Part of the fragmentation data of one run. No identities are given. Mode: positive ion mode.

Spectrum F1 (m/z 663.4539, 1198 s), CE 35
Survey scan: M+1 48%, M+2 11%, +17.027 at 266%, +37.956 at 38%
m=495.2678 i=100
m=439.2050 i=63
m=607.3937 i=56
m=383.1425 i=44
m=551.3314 i=43
m=327.0791 i=40
m=663.4562 i=18
m=176.8756 i=12
m=57.0701 i=11

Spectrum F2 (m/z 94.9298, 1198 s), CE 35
m=73.8910 i=100
m=69.3401 i=93
m=64.4067 i=85
m=60.1332 i=85
m=74.9552 i=78

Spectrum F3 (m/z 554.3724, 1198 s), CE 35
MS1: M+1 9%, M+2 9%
m=554.3754 i=100
m=512.9953 i=53
m=176.8763 i=49
m=526.1420 i=48
m=240.7645 i=48
m=328.7935 i=47
m=367.9715 i=47
m=87.1093 i=46
m=157.2052 i=45
m=199.0879 i=43

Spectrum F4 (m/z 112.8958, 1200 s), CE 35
m=112.8962 i=100
m=64.3176 i=50
m=80.3124 i=49

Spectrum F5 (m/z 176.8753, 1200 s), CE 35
m=176.8760 i=100
m=173.5478 i=54
m=102.5444 i=15
m=65.6020 i=15
m=62.4909 i=14
m=87.5601 i=14
m=164.8167 i=14
m=118.5857 i=14
m=148.5466 i=13
m=105.7611 i=13

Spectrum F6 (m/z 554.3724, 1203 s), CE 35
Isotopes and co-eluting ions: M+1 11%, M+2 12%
m=554.3732 i=100
m=176.8757 i=97
m=112.8960 i=46
m=428.9127 i=46
m=474.9900 i=41
m=242.2062 i=39
m=352.9166 i=37
m=119.0219 i=36
m=86.0886 i=34

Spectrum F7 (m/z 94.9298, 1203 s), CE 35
m=60.0157 i=100
m=87.9862 i=95
m=53.9975 i=89
m=50.9640 i=77

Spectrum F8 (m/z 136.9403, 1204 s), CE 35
m=81.0702 i=100
m=57.9421 i=51
m=91.9463 i=50
m=52.0661 i=47

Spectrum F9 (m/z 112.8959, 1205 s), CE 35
m=112.8960 i=100
m=56.0095 i=68
m=68.9910 i=63

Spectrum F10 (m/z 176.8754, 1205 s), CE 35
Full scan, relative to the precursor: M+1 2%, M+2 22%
m=176.8759 i=100
m=56.9076 i=14
m=87.8831 i=13
m=138.0610 i=13

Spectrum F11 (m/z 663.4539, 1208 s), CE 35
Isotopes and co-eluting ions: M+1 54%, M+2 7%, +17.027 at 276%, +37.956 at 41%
m=495.2671 i=100
m=439.2050 i=60
m=383.1414 i=57
m=607.3931 i=49
m=327.0790 i=47
m=551.3296 i=44
m=663.4559 i=20
m=176.8755 i=17
m=236.2176 i=7
m=572.6324 i=6

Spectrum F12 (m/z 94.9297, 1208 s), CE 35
m=80.8292 i=100
m=60.0277 i=92
m=87.5541 i=89
m=63.7951 i=85
m=59.4220 i=83
m=65.5543 i=79
m=55.3201 i=76

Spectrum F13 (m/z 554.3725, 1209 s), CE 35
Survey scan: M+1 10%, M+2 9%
m=554.3735 i=100
m=176.8763 i=74
m=138.1829 i=48
m=241.1412 i=45
m=277.7705 i=44
m=473.9937 i=42
m=103.9842 i=40
m=260.7082 i=39
m=232.9010 i=37
m=176.8486 i=37

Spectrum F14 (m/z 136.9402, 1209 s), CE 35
m=80.0746 i=100
m=95.0857 i=99
m=81.0702 i=89
m=55.9540 i=81
m=51.0146 i=69

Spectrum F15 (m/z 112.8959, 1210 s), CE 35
m=112.8960 i=100
m=52.9539 i=46
m=51.2734 i=45
m=92.8175 i=43
m=57.4597 i=42
m=63.6720 i=39
m=70.4396 i=39

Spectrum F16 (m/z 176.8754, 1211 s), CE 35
m=176.8760 i=100
m=59.0469 i=17
m=104.1367 i=15
m=165.8381 i=15
m=86.0281 i=14
m=143.0930 i=13

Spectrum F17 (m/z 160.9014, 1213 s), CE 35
m=160.9019 i=100
m=102.4026 i=56
m=111.6500 i=56
m=141.8844 i=54
m=99.2466 i=52
m=80.2085 i=49
m=55.5220 i=46

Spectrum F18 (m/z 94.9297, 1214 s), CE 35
m=55.8900 i=100
m=71.0698 i=79
m=57.9534 i=77

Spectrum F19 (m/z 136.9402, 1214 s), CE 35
m=95.0859 i=100
m=129.1522 i=89
m=86.8841 i=82

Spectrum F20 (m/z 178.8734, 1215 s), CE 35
m=178.8740 i=100
m=91.0547 i=88
m=88.0219 i=82
m=91.9801 i=72
m=93.0791 i=57

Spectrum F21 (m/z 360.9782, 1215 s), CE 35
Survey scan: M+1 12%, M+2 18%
m=116.0534 i=100
m=112.8963 i=87
m=360.9783 i=58
m=88.0221 i=51
m=94.9298 i=31
m=149.9907 i=25
m=231.9719 i=18
m=149.9977 i=14
m=150.0121 i=13
m=150.0048 i=12

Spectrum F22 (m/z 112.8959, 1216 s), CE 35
m=112.8961 i=100
m=56.0226 i=36
m=50.9710 i=35
m=89.1070 i=32
m=110.0641 i=32

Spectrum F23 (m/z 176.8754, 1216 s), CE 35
m=176.8759 i=100
m=173.5348 i=33
m=79.1664 i=19
m=73.0004 i=15
m=97.8091 i=15
m=131.4623 i=14
m=141.7276 i=14
m=68.8577 i=13

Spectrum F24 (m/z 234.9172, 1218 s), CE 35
m=101.0600 i=100
m=160.9017 i=70
m=125.0224 i=25
m=63.9004 i=22
m=105.8785 i=22

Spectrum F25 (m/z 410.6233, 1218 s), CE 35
m=112.8963 i=100
m=176.8758 i=25
m=114.8933 i=23
m=66.0792 i=10
m=71.8832 i=9
m=83.0549 i=9
m=71.0486 i=9
m=70.9971 i=9

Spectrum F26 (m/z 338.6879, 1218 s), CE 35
m=112.8963 i=100
m=114.8938 i=70
m=176.8760 i=65
m=83.0268 i=15
m=190.0304 i=15
m=70.0830 i=13
m=304.9760 i=12
m=111.1091 i=12
m=277.3372 i=12
m=151.1417 i=11

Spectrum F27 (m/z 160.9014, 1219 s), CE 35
m=160.9016 i=100
m=101.2177 i=76
m=83.0232 i=67
m=122.2861 i=67
m=94.3030 i=65
m=83.9335 i=63
m=153.5118 i=59

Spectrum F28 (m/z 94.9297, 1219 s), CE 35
m=59.8213 i=100
m=53.9977 i=92
m=55.2372 i=88
m=88.7846 i=87
m=59.3322 i=87
m=63.2064 i=85
m=66.5619 i=84
m=87.9978 i=81
m=79.4068 i=76

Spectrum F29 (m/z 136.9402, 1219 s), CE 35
m=81.0702 i=100
m=122.0552 i=96
m=97.9027 i=95
m=121.8365 i=93
m=79.0642 i=89

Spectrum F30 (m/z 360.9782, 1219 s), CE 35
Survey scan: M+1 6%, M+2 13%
m=116.0535 i=100
m=112.8963 i=85
m=360.9788 i=68
m=88.0221 i=49
m=94.9299 i=30
m=59.9906 i=14
m=176.8759 i=13
m=298.0724 i=11
m=97.0337 i=10
m=118.0492 i=10

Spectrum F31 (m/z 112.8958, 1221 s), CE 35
m=112.8962 i=100
m=66.1758 i=60
m=98.0473 i=58
m=72.8289 i=58
m=50.4478 i=54
m=98.7540 i=52

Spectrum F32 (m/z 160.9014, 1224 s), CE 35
m=160.9022 i=100
m=66.3848 i=56
m=127.5750 i=55
m=62.1062 i=55
m=55.1656 i=53
m=97.5923 i=53
m=89.8535 i=52
m=70.3160 i=50
m=60.0513 i=50
m=106.1192 i=49

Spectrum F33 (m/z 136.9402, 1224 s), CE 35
m=81.0700 i=100
m=62.0099 i=93
m=95.0859 i=86
m=65.9584 i=84
m=77.0498 i=75

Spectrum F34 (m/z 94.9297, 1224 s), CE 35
m=53.9978 i=100
m=88.3292 i=78
m=61.4859 i=74
m=59.0085 i=73
m=58.2046 i=73
m=57.2393 i=73
m=50.5892 i=70
m=69.2547 i=69

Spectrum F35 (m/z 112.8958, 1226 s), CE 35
m=112.8960 i=100
m=52.9331 i=35

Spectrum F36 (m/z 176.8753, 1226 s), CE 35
m=176.8758 i=100
m=62.0876 i=17
m=127.0705 i=16
m=121.9353 i=16
m=56.0703 i=14

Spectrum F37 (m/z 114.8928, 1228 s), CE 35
m=79.0547 i=100
m=69.0702 i=78
m=55.0545 i=57
m=96.0810 i=37
m=114.8932 i=29

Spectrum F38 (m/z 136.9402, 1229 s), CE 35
m=81.0700 i=100
m=95.0859 i=89
m=104.0323 i=74

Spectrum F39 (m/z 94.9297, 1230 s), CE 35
m=53.9978 i=100
m=59.0215 i=83
m=83.1077 i=73
m=54.9662 i=69

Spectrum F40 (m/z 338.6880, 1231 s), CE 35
m=112.8962 i=100
m=114.8936 i=71
m=176.8761 i=48
m=116.8914 i=20
m=157.9498 i=12
m=79.0929 i=12
m=75.0131 i=11
m=193.9780 i=10

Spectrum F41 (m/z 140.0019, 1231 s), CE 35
m=69.0340 i=100
m=63.9335 i=62
m=114.1024 i=61
m=89.1259 i=60
m=121.8365 i=55
m=69.0402 i=52

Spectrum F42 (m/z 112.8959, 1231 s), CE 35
m=112.8961 i=100
m=85.0697 i=52
m=50.0530 i=50
m=60.0161 i=45

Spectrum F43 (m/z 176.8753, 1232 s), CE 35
m=176.8762 i=100
m=67.5188 i=15
m=114.2938 i=15
m=55.3250 i=15
m=68.3571 i=15

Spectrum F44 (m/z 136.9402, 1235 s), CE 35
m=97.9341 i=100
m=77.0261 i=82
m=81.0700 i=79
m=119.1457 i=76
m=79.9286 i=68
m=103.9868 i=67

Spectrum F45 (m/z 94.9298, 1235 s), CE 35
m=53.9977 i=100
m=66.0200 i=68
m=83.8853 i=63

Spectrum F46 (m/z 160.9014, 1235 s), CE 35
m=55.3068 i=100
m=101.9526 i=85
m=102.6337 i=81
m=60.9646 i=72
m=79.2700 i=71

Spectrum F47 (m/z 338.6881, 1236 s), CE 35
m=112.8962 i=100
m=114.8936 i=93
m=176.8756 i=46
m=116.8915 i=17
m=132.1098 i=15
m=187.1234 i=13
m=111.9117 i=12
m=113.9610 i=12
m=92.1131 i=11

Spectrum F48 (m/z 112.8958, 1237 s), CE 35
m=112.8961 i=100
m=87.0735 i=63
m=52.9398 i=56
m=91.0131 i=52

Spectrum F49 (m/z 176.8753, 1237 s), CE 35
m=176.8764 i=100
m=173.5458 i=38
m=89.4743 i=22
m=157.3871 i=21
m=83.8951 i=19
m=53.3446 i=19
m=131.5704 i=19
m=50.7246 i=18
m=55.7574 i=17
m=67.2930 i=17

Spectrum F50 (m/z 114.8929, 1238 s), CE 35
m=79.0547 i=100
m=96.0811 i=66
m=69.0701 i=57
m=55.0546 i=41
m=67.0545 i=28
m=114.8931 i=26

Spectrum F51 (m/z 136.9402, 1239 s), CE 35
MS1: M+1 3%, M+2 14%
m=81.0703 i=100
m=95.0861 i=65

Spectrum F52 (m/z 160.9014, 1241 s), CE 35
m=145.2260 i=100
m=160.9022 i=92
m=134.7468 i=82
m=142.4967 i=81
m=57.6902 i=79
m=62.8046 i=78
m=57.6725 i=77
m=77.4763 i=71
m=53.4801 i=70
m=69.9551 i=69

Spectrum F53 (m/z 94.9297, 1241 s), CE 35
m=53.9977 i=100
m=66.1893 i=45
m=94.9299 i=43
m=54.4098 i=37
m=88.3853 i=37
m=70.6347 i=36
m=57.3550 i=34
m=85.6171 i=34
m=66.4734 i=33

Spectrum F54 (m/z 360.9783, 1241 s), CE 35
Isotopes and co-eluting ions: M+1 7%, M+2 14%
m=116.0534 i=100
m=112.8963 i=72
m=88.0220 i=57
m=360.9791 i=46
m=231.9718 i=18
m=94.9299 i=18
m=176.8755 i=13
m=355.0058 i=12
m=165.8523 i=11
m=78.0787 i=10

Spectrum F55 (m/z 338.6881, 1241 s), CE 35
m=112.8963 i=100
m=114.8936 i=76
m=176.8760 i=31
m=227.9287 i=10
m=130.1576 i=10
m=57.9821 i=9

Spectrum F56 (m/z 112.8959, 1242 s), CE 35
m=112.8961 i=100
m=68.9207 i=39
m=84.0811 i=34

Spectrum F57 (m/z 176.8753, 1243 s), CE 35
m=176.8759 i=100
m=61.0881 i=29
m=120.9769 i=27
m=77.0857 i=25
m=125.9821 i=25
m=126.1689 i=24
m=130.0209 i=24
m=67.0910 i=20

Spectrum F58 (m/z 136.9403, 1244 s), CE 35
m=86.8803 i=100
m=66.0679 i=99
m=83.0964 i=98

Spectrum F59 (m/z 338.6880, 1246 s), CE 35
m=112.8963 i=100
m=114.8936 i=88
m=176.8758 i=28
m=279.1825 i=10
m=163.0393 i=9

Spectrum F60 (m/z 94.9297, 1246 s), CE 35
m=53.9976 i=100
m=92.3676 i=79
m=65.6141 i=71
m=72.1364 i=71
m=55.0471 i=70
m=75.6545 i=66
m=50.1171 i=63

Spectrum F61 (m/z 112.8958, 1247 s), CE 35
m=112.8962 i=100
m=87.0638 i=53
m=99.9858 i=50

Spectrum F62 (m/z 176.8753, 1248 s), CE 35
m=176.8761 i=100
m=109.8594 i=23
m=82.9693 i=20
m=95.0676 i=19

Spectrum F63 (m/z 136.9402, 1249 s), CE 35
m=50.2185 i=100
m=60.0463 i=89
m=55.4744 i=88

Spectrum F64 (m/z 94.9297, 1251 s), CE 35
m=53.9977 i=100
m=88.4503 i=48
m=64.1065 i=47
m=93.3417 i=46
m=87.3663 i=42
m=88.4221 i=40

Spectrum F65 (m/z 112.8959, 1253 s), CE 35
m=112.8961 i=100
m=60.9784 i=45
m=59.9479 i=40
m=71.9945 i=40
m=104.9890 i=39

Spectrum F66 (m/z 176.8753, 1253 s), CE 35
m=176.8756 i=100
m=51.0470 i=32
m=96.8710 i=28
m=63.0323 i=25

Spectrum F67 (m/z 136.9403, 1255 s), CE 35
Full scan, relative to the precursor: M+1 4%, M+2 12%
m=81.0703 i=100
m=58.9608 i=64
m=123.1586 i=53
m=51.0547 i=53
m=50.9315 i=49

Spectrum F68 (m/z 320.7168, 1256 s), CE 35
m=112.8962 i=100
m=114.8936 i=42
m=94.9300 i=11
m=149.9744 i=9
m=274.8098 i=8
m=117.1249 i=8
m=149.9610 i=8
m=287.0938 i=7
m=108.1172 i=7
m=198.8364 i=7

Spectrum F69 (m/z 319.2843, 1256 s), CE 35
m=112.8963 i=100
m=94.9301 i=15
m=71.0858 i=12
m=102.1406 i=9

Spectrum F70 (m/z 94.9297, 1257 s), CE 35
m=53.9976 i=100
m=80.0968 i=85
m=89.4010 i=73
m=59.2701 i=71
m=68.2430 i=68
m=73.1331 i=66
m=87.3529 i=66
m=76.5100 i=60
m=85.7082 i=60

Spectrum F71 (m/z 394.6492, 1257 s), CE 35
m=112.8963 i=100
m=114.8933 i=39
m=94.9300 i=14
m=377.2645 i=13
m=223.8075 i=10
m=221.9352 i=9
m=192.9910 i=8

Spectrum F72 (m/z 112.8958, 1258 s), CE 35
m=112.8960 i=100
m=80.0464 i=40
m=71.9079 i=39

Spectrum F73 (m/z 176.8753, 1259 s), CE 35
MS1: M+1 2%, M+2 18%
m=176.8760 i=100
m=121.8701 i=25
m=175.1245 i=23
m=167.9426 i=23

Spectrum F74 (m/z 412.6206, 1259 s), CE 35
m=112.8962 i=100
m=114.8937 i=55
m=176.8756 i=29
m=80.0824 i=12
m=150.9412 i=11
m=215.8813 i=11
m=206.1753 i=11
m=213.8526 i=10
m=348.3780 i=10
m=102.8747 i=10

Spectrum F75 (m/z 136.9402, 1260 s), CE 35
m=81.0701 i=100
m=100.9439 i=40
m=121.0574 i=40
m=62.9325 i=39
m=51.0459 i=35
m=53.9738 i=34

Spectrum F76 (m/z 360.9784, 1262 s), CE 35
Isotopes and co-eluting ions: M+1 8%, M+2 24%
m=116.0534 i=100
m=112.8961 i=79
m=360.9788 i=51
m=88.0220 i=49
m=231.9716 i=15
m=94.9299 i=13
m=343.8197 i=10
m=353.3025 i=9
m=184.0039 i=9
m=164.8100 i=9

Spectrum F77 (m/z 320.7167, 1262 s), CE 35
m=112.8962 i=100
m=114.8934 i=45
m=94.9299 i=11
m=150.1403 i=7

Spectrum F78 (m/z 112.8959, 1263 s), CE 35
m=112.8961 i=100
m=67.0893 i=37
m=84.0348 i=36
m=74.0736 i=34
m=53.0441 i=33

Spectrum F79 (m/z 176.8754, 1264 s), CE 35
m=176.8756 i=100
m=173.5478 i=69
m=127.6478 i=33
m=107.5748 i=30
m=57.1162 i=30
m=66.9303 i=26
m=116.0414 i=26
m=61.7975 i=26
m=60.7483 i=25
m=126.6035 i=25

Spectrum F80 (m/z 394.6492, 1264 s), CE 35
m=112.8963 i=100
m=114.8932 i=30
m=377.2642 i=23
m=149.9952 i=17
m=150.0016 i=10
m=98.0263 i=8
m=57.9399 i=8
m=155.8740 i=8

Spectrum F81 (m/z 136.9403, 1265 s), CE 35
m=133.7918 i=100
m=93.2412 i=99
m=80.5571 i=96
m=62.3526 i=93
m=83.2335 i=92
m=115.3902 i=91
m=65.7847 i=90
m=50.4416 i=89
m=108.7213 i=86
m=54.4416 i=86

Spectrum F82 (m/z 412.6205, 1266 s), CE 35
m=112.8962 i=100
m=114.8934 i=57
m=176.8758 i=21
m=321.6813 i=12
m=123.1577 i=12
m=262.7588 i=11
m=100.0650 i=11
m=410.0016 i=10

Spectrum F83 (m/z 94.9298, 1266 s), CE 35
m=53.9977 i=100
m=94.9298 i=98

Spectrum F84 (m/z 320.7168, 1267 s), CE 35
m=112.8963 i=100
m=114.8934 i=28
m=94.9300 i=13
m=169.8520 i=7
m=53.0610 i=7
m=86.9558 i=7
m=51.0767 i=6

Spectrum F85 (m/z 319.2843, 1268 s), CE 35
m=112.8962 i=100
m=59.0493 i=18
m=92.9875 i=15
m=258.1129 i=13
m=94.9299 i=13
m=179.8991 i=13
m=177.0548 i=13
m=210.1171 i=10

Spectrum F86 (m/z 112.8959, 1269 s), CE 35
m=112.8960 i=100
m=91.2598 i=33

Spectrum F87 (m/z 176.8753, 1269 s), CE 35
m=176.8759 i=100
m=90.9977 i=42
m=87.0605 i=42
m=57.0140 i=39

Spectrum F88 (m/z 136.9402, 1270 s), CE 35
m=67.8813 i=100
m=100.8890 i=98

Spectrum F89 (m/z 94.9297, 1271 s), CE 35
m=74.8194 i=100
m=55.3585 i=77
m=51.3660 i=73
m=51.0931 i=70

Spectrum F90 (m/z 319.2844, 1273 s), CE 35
m=112.8962 i=100
m=94.9299 i=26
m=59.0494 i=24
m=60.6960 i=11

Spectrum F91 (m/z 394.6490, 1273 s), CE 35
m=112.8962 i=100
m=114.8936 i=41
m=377.2643 i=24
m=115.1275 i=10
m=61.0497 i=10
m=270.2507 i=9
m=352.1080 i=9

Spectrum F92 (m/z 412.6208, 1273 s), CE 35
m=112.8962 i=100
m=114.8936 i=68
m=176.8760 i=27
m=149.9817 i=16
m=262.7586 i=11
m=113.8487 i=10

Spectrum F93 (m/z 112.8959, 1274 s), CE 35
m=112.8961 i=100
m=53.0020 i=32
m=83.0095 i=28

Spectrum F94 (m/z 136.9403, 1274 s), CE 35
m=109.0105 i=100
m=120.9964 i=75
m=82.0493 i=75

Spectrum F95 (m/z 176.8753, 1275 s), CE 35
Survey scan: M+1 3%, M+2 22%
m=176.8757 i=100
m=149.9989 i=43
m=143.0422 i=36
m=149.9725 i=34
m=95.9756 i=30
m=63.9750 i=30

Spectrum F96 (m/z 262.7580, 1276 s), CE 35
m=112.8962 i=100
m=114.8936 i=53
m=59.0494 i=19
m=89.9128 i=7
m=75.9307 i=6
m=61.0687 i=6

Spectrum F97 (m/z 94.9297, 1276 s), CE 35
m=53.9977 i=100
m=50.9814 i=48

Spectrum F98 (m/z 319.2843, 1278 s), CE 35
m=112.8962 i=100
m=94.9301 i=14
m=59.0493 i=12
m=306.2327 i=12
m=190.0116 i=11
m=75.9113 i=11
m=125.9439 i=11
m=234.0485 i=10

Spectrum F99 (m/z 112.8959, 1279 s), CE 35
m=112.8961 i=100
m=81.9437 i=29
m=53.9028 i=27

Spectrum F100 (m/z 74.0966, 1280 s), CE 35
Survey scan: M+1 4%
m=74.0969 i=100
m=62.7982 i=7

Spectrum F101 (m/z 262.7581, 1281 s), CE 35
m=112.8963 i=100
m=114.8936 i=51
m=59.0494 i=15
m=178.0157 i=5
m=126.9138 i=5
m=161.0390 i=4
m=110.8473 i=4
m=52.9308 i=4

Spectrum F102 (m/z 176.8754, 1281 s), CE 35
m=176.8758 i=100
m=167.0704 i=40
m=62.9033 i=36
m=83.9030 i=34
m=165.0894 i=33
m=88.0993 i=31
m=76.8900 i=31

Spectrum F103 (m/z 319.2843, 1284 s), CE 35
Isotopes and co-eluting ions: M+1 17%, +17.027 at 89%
m=112.8962 i=100
m=59.0495 i=19
m=94.9298 i=17
m=134.1191 i=8
m=51.8987 i=8

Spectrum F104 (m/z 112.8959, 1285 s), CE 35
m=112.8961 i=100
m=75.0754 i=30
m=59.9005 i=26
m=57.9704 i=25

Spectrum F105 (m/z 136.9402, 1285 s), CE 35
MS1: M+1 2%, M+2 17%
m=131.9239 i=100
m=113.0744 i=91
m=62.9529 i=78

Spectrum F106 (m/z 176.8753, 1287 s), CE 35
m=176.8757 i=100
m=72.7737 i=51
m=94.5336 i=48
m=101.4194 i=47
m=53.1153 i=46
m=106.1926 i=45
m=71.8152 i=45
m=79.0383 i=45
m=102.6018 i=44

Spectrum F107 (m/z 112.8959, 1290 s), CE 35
m=112.8961 i=100
m=90.8967 i=29
m=108.1187 i=28
m=98.1197 i=27

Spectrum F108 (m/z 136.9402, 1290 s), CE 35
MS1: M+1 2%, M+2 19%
m=81.0702 i=100
m=97.8704 i=90
m=91.9873 i=88
m=51.0608 i=88
m=93.0705 i=74

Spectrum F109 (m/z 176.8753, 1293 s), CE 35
m=176.8757 i=100
m=144.8211 i=56
m=97.0158 i=48
m=78.9068 i=45

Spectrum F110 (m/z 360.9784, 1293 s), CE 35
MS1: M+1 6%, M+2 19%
m=116.0534 i=100
m=112.8962 i=92
m=360.9786 i=65
m=88.0220 i=48
m=231.9708 i=19
m=59.9906 i=16
m=94.9300 i=13
m=149.9945 i=13
m=149.9747 i=13
m=149.9811 i=12

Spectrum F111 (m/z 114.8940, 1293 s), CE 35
m=79.0547 i=100
m=69.0702 i=92
m=96.0812 i=68
m=68.0496 i=31
m=72.0810 i=28
m=55.0546 i=28
m=114.8940 i=23

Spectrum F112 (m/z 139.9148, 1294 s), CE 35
m=69.0337 i=100
m=79.0785 i=54
m=114.0284 i=44
m=80.9226 i=41

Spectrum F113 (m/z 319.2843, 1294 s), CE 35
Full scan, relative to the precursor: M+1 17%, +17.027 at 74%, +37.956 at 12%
m=112.8962 i=100
m=94.9298 i=20
m=59.0493 i=11
m=208.9208 i=11
m=176.9481 i=10
m=202.7588 i=10
m=103.0756 i=10

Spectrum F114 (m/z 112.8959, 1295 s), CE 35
m=112.8961 i=100
m=69.9290 i=41
m=69.9269 i=37
m=97.9123 i=33

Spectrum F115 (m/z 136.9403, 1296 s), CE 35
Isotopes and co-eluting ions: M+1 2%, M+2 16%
m=81.0702 i=100
m=59.0553 i=74
m=79.0865 i=70

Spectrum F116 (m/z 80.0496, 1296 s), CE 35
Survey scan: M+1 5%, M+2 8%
m=80.0499 i=100
m=53.0389 i=8

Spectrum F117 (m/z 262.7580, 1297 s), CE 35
m=112.8963 i=100
m=114.8936 i=46
m=59.0494 i=18
m=60.0529 i=7
m=72.0890 i=6
m=220.0886 i=5
m=261.0336 i=5
m=75.0284 i=5
m=57.0857 i=4

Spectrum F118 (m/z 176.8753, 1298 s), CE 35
m=176.8759 i=100
m=155.0190 i=34
m=137.9918 i=33
m=153.9752 i=28
m=88.0058 i=28

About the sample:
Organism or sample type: Vibrio cholerae
Acquired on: Thermo Fusion Orbitrap
Method: hilic pos
Material: bacterial cells
Strain: N16961 background
Run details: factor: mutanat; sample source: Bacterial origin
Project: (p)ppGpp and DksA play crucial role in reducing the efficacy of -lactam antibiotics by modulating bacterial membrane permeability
